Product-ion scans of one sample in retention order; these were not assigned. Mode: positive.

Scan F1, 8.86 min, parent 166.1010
81.0418:5 82.0152:5 84.0440:15 124.0859:100 125.0911:10 148.0903:4 166.0973:97

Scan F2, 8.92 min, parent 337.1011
109.0902:4 140.0630:3 152.0108:4 169.0361:3 179.0663:3 185.8874:3 244.2072:3 262.0936:3 265.2465:3 277.1443:2 309.9014:4 335.1701:5 335.2531:3 337.1060:100

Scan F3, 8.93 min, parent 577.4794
107.9671:11 108.0854:11 190.8940:10 236.2362:18 264.2659:18 284.8125:16 295.2313:11 297.2399:10 309.2810:10 574.6938:11 575.3847:23 575.4131:26 575.5121:18 577.4774:100

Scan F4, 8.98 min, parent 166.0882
124.0653:4 124.0863:100 125.0707:11 126.0984:5 138.1035:9 148.0887:21 150.0602:5

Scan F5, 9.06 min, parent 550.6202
80.9478:12 190.9038:19 191.1346:16 203.0254:15 216.9219:20 298.3452:100 354.3177:13 398.9811:15 418.2372:11 456.7780:11 460.2577:15 512.1115:14 547.3644:11 549.0983:14

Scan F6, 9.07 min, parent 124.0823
83.0588:100 84.0642:14 93.9656:13 105.9050:17 107.0561:16 115.9662:22

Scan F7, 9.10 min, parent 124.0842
83.0623:2 84.0583:1 115.9650:1 124.0866:100

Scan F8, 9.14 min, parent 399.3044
115.9586:8 147.0136:7 168.0378:8 184.8864:6 190.8981:21 255.0182:6 284.8007:5 297.2816:8 352.8195:6 356.0006:9 396.7870:9 397.2537:7 397.3222:6 399.3095:100

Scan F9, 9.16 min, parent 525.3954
80.9466:10 190.8522:9 190.9014:100 208.9088:13 209.9098:9 226.9486:12 295.8978:13 320.8599:11 325.2187:9 509.4018:12 522.6002:90 523.2822:25 523.6027:53 525.3944:36

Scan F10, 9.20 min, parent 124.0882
83.0580:2 115.9652:1 124.0864:100

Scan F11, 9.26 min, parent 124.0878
83.0601:2 91.9289:1 107.0652:1 124.0866:100

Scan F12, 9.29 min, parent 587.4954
80.9464:15 107.9686:17 184.8872:13 198.0242:11 255.0708:10 277.0681:12 311.2954:10 353.7994:13 421.0726:20 566.3929:18 584.4199:11 584.9278:10 585.4804:93 587.5002:100

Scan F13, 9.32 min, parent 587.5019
80.9470:11 158.9649:19 196.8643:10 215.1478:9 216.9261:11 252.8833:9 284.8165:10 311.2955:20 401.2015:10 495.4326:9 584.4340:17 584.5016:20 585.4876:85 587.5090:100

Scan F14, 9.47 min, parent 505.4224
125.1137:5 145.0788:6 188.0573:6 227.0892:5 242.1715:5 295.8458:5 305.2433:5 332.0929:5 384.2741:6 399.1986:6 457.2976:6 503.2853:37 503.3575:7 505.4190:100

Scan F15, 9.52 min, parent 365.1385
90.9756:15 97.0620:7 158.9633:54 164.0753:6 193.1209:8 226.9486:28 243.1109:10 252.8860:9 257.9961:6 297.8593:7 305.1596:8 363.1828:11 363.2086:11 365.1375:100

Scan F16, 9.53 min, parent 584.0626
81.0299:28 87.9762:25 149.1349:25 184.8959:25 226.9499:33 235.1608:23 263.2362:38 331.2594:57 376.3108:26 381.2948:25 582.1239:38 582.3270:33 582.3711:97 584.0555:100

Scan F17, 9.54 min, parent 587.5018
184.8868:4 216.9228:7 263.2377:4 284.8112:5 418.7808:5 556.9550:5 575.9196:5 583.8728:5 584.0490:13 584.3919:27 584.7480:11 585.0245:5 585.0687:10 587.4970:100

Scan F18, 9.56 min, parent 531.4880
90.9754:15 158.9615:10 170.0383:4 209.0723:4 226.9510:53 227.9540:4 354.0644:7 362.9234:4 365.0915:4 400.8340:4 436.9449:4 528.5594:4 529.3055:5 531.4869:100

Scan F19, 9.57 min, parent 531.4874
90.9772:4 158.9639:4 174.9759:2 226.9514:23 228.9580:2 250.1047:2 373.9494:2 464.9747:2 468.1818:2 500.7801:2 528.9865:2 529.3566:2 529.4799:2 531.4856:100

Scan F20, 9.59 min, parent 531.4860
90.9749:4 158.9634:7 226.9530:19 254.0040:1 256.9153:1 296.9824:2 362.9229:1 402.6502:1 436.9363:2 462.0363:2 485.8708:1 510.5408:1 529.4141:2 531.4883:100

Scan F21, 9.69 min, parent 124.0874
83.0602:2 124.0866:100

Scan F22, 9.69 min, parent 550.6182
158.9576:9 174.0247:9 216.9307:13 217.9210:9 226.9471:11 276.9431:9 283.9544:10 296.3337:13 297.3326:9 298.3458:100 299.3513:20 345.2386:11 479.9940:10 548.3839:9

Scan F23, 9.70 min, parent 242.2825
86.1089:4 90.9723:4 99.1176:4 107.9677:6 123.0803:6 142.1219:5 182.0624:6 184.8856:4 200.9102:5 225.0778:4 242.2828:100

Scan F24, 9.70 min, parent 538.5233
191.0133:5 200.9527:6 226.9505:12 252.2693:5 264.2683:100 265.2757:17 266.2745:4 282.2809:21 283.2788:5 369.0080:5 495.0354:4 520.5095:71 521.5118:37 522.5059:5

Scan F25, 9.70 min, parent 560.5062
80.9485:10 137.0164:9 158.9630:14 193.0885:9 226.9512:19 254.9866:16 266.0916:9 282.2747:9 284.9090:8 346.8826:11 434.9698:8 482.0144:9 516.3263:13 560.4988:100

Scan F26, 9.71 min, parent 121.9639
83.0589:12 121.9668:100

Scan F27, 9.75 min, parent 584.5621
81.0715:23 94.1022:36 104.0099:23 195.9718:24 263.9616:33 298.3255:33 309.2821:46 316.3252:35 331.2596:74 553.3444:24 566.5479:45 582.3656:60 582.8757:33 584.5683:100

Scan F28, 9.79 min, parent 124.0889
83.0597:1 84.0652:1 124.0864:100

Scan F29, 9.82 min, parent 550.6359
90.9774:28 108.9883:13 152.9895:14 172.9897:13 226.9554:34 253.3183:13 295.8961:14 296.3282:14 298.3483:100 468.9738:14 481.1942:14 509.0389:12 530.3293:12 547.4979:12

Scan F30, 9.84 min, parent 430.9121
90.9783:43 101.0698:10 158.9630:23 170.0338:8 190.0190:10 193.0551:10 226.9513:100 227.9525:14 363.1224:9 428.3070:20 429.2432:11 429.2899:20 429.3232:25 429.3588:9

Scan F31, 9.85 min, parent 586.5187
158.9635:5 216.9213:7 226.9509:16 249.0106:5 302.8185:4 311.9277:5 352.8842:5 354.8944:5 419.9752:5 420.8744:5 572.5385:5 583.9082:5 584.5649:13 586.5207:100

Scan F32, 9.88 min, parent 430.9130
90.9756:19 116.9936:5 136.9916:6 148.9856:5 158.9625:13 163.0344:6 190.9096:6 223.9530:8 226.9519:100 386.9650:6 428.3080:6 429.2350:6 429.2736:8 429.3174:11

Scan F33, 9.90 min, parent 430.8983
90.9460:4 90.9767:20 158.9637:13 226.9510:100 227.9457:5 228.9475:4 252.8748:4 428.3183:4 429.2809:13

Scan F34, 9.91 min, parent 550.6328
169.0336:2 216.9231:2 218.9217:1 226.9409:2 240.1372:1 276.9559:2 296.3305:2 298.3484:9 333.0875:1 345.2150:1 384.9865:1 547.2880:1 548.4894:2 550.6268:100

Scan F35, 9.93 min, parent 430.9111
90.9769:22 110.0691:5 158.9602:16 165.0898:5 171.0310:4 226.9200:18 226.9515:100 227.9600:8 262.9350:4 296.9674:4 386.9740:5 428.3086:11 429.2740:8 429.3198:12

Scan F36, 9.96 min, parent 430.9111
90.9746:38 148.9844:8 158.9607:31 177.1274:7 196.1004:6 207.0345:9 226.9510:100 296.1465:6 317.0458:6 336.0320:6 362.9271:8 427.2276:6 428.3084:7 429.2843:24

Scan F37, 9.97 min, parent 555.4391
80.9495:8 226.9435:13 273.1863:10 326.8792:7 327.2258:35 328.2234:18 535.5248:8 551.6366:11 552.5834:12 552.6364:71 553.3057:8 553.6453:9 553.8552:18 555.4409:100

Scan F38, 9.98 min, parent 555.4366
158.9630:3 216.9215:4 226.9513:8 273.1814:19 327.2263:19 328.2324:7 551.6256:7 552.6381:23 553.2761:4 553.3403:7 553.4297:3 553.6371:5 553.8536:5 555.4362:100

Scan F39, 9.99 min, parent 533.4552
90.9763:22 158.9660:17 173.1312:5 213.0769:6 226.9520:30 232.9799:6 271.1133:6 299.1268:6 348.9763:6 405.9952:6 490.9594:7 530.2858:9 531.3767:16 533.4561:100

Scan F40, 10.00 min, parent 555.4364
158.9527:6 218.9243:5 226.9493:6 264.7036:8 273.1805:27 311.2983:5 327.2295:61 328.2255:13 372.0703:5 493.2384:5 552.6381:29 553.2797:11 553.3348:7 555.4352:100

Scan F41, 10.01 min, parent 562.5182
90.9748:13 158.9617:21 159.1256:6 226.9499:20 282.2842:10 326.8918:10 559.3616:19 559.3978:17 559.5205:34 560.3702:12 560.4700:9 560.5295:29 560.8516:6 562.5147:100

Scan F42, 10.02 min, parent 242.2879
125.9771:4 127.0462:5 173.0768:5 174.0831:4 195.9654:5 242.2842:100

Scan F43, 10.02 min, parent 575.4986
130.0560:6 147.0101:7 148.0121:8 191.8955:9 301.1107:7 351.1888:10 365.9939:10 379.8748:9 533.0032:8 573.3548:8 573.4341:16 573.4854:8 573.5369:7 575.4988:100

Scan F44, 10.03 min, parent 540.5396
85.1015:9 170.0276:10 256.2600:13 266.2832:18 282.2738:9 284.2966:59 285.2971:12 302.2992:18 326.0050:10 522.4470:9 522.5255:38 523.4082:9 523.5264:23 540.5364:100

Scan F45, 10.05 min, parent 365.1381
80.0248:8 90.9768:60 147.0141:7 152.0109:9 158.9642:42 197.9738:12 226.9229:9 226.9535:69 237.1167:9 238.9468:8 296.8705:7 363.1778:9 363.2609:12 365.1345:100

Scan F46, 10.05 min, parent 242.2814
85.1018:5 91.0577:7 107.9630:6 116.9713:6 130.9730:6 131.9913:6 142.1579:7 145.9882:7 175.0318:6 187.1026:5 242.2846:100

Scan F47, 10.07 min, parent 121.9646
120.9612:10 120.9898:7 121.9651:100 122.0964:24

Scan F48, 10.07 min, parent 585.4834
99.0788:8 169.9891:6 177.0197:6 226.9495:13 243.1505:6 352.8998:9 395.2283:5 448.0839:6 582.3665:33 582.8698:31 583.3864:10 583.7266:6 583.8929:25 585.4902:100

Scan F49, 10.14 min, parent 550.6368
90.9760:9 105.0011:10 172.9816:9 218.9168:15 233.9487:9 296.3333:16 298.3429:100 299.3414:18 313.0242:13 384.9811:9 391.2118:10 405.1866:9 438.9350:9 547.3877:10

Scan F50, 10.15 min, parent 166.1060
111.0921:5 124.0857:100 125.0706:10 150.0733:7

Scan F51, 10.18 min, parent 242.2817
85.1007:9 87.9725:4 90.9760:7 107.9645:5 151.9836:3 160.1149:4 175.0307:5 186.0957:4 198.0996:7 202.1533:3 242.2840:100

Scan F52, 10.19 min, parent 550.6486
87.0440:10 90.9752:11 226.9518:12 230.1429:9 243.9389:14 263.9665:18 296.3290:19 298.3459:100 299.3544:11 410.7354:10 411.8322:10 481.5419:10 536.5443:11 547.3956:11

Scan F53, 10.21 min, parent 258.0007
87.9629:8 87.9803:8 90.9757:100 132.0589:8 147.0094:19 148.0146:21 150.0593:7 155.9639:9 169.1499:9 176.1188:6 189.0090:5 191.0091:7 199.0051:8 256.2686:7

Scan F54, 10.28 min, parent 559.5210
89.0588:3 90.9778:6 101.0739:4 123.0010:3 147.0149:4 181.0819:4 226.9510:9 254.9250:4 429.9703:4 446.8609:3 467.2227:4 515.3037:4 556.2844:3 559.5188:100

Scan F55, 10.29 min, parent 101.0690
83.0856:4 101.0715:100

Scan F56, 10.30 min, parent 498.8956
90.9752:27 101.0722:6 132.9763:5 158.9639:11 160.9614:6 181.0520:5 226.9512:100 233.1526:6 236.1318:6 330.2242:7 362.9161:8 457.2717:7 496.3238:6 497.2498:7

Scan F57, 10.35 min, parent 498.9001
90.9761:17 158.9640:57 159.0344:8 159.9710:9 220.1003:8 226.9506:100 237.0285:8 294.9384:8 362.8790:10 362.9304:8 430.9143:15 431.9837:8 449.3098:8 496.2643:12

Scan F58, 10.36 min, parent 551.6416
105.0744:3 147.0189:4 152.0080:4 226.9524:6 294.9098:3 296.2720:3 296.3314:6 298.3447:24 299.3455:4 345.2409:4 347.3667:3 482.9921:3 548.3516:5 551.6346:100

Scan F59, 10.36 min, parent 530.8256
101.0670:12 141.0970:8 158.9633:38 192.9100:8 215.1292:11 226.9508:100 227.9518:9 245.0746:8 347.1784:8 439.1408:8 460.9554:12 462.4308:7 488.0407:9 527.5425:9

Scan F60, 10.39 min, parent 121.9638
83.0612:10 121.9666:100

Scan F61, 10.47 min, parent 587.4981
179.1062:12 203.9840:10 218.9089:12 226.9543:10 243.9382:10 270.9692:11 352.9102:9 384.8355:9 396.0030:9 473.0120:11 521.2844:9 583.8896:11 585.4023:16 587.4979:100

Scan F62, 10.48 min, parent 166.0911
83.0593:6 91.9631:4 104.9949:4 124.0858:100 125.0861:8 148.0856:12 149.0839:7

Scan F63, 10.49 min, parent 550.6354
134.9935:1 152.0833:1 158.9650:2 235.9628:1 290.7851:1 298.3462:12 299.3449:3 312.0176:1 316.9809:1 423.2076:1 458.8394:1 486.9722:1 548.6250:1 550.6290:100

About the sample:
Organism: Homo sapiens
Instrument: impact
This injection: material: feces; extract: ethanol-water (9:1); method: C18 reverse phase, ESI positive, Maxis Impact HD; clinical group: healthy; time: day 24
Study: Malawi Legume Study
